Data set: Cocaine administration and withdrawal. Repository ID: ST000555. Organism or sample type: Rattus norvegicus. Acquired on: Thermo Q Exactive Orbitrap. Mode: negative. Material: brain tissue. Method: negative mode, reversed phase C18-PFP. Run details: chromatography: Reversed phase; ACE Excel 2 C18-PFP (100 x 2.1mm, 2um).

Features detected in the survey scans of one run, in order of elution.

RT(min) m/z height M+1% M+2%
5.51 539.0 8.1e5 27 7
5.51 576.9 2.5e5 - -
5.51 314.9 2.3e5 21 6
5.51 901.3 1.4e5 46 -
5.51 916.2 7.3e4 - -
5.52 307.3 4.6e6 24 3
5.52 476.3 5.9e5 22 4
5.54 357.3 4.5e5 24 -
5.54 876.3 1.2e5 - -
5.54 833.6 6.8e4 - -
5.54 873.2 3.3e5 - -
5.55 847.3 2.1e5 - -
5.55 861.3 1.1e5 - -
5.55 295.3 4.6e6 21 3
5.55 500.3 1.2e6 24 5
5.55 590.9 5.4e4 - -
5.56 340.9 7.4e4 26 -
5.57 665.4 5.9e4 - -
5.57 318.6 3.5e7 21 3
5.57 317.6 1.0e7 - -
5.57 476.3 2.2e6 30 4
5.57 637.4 2.1e6 33 -
5.57 316.6 1.2e6 - -
5.57 364.3 5.7e5 14 -
5.57 953.0 2.9e5 39 -
5.57 559.6 1.3e5 21 -
5.57 363.2 1.2e5 - -
5.57 975.6 1.1e5 - -
5.57 965.6 1.0e5 39 -
5.57 634.4 7.8e4 - -
5.57 760.0 6.5e4 - -
5.58 602.2 2.4e6 32 9
5.58 636.6 8.3e5 - -
5.58 601.2 7.8e5 - -
5.58 614.5 8.5e4 - -
5.59 333.3 2.3e5 29 -
5.59 600.5 1.3e5 - -
5.59 395.8 7.1e4 - -
5.59 283.3 9.3e7 19 2
5.59 566.9 2.0e7 25 5
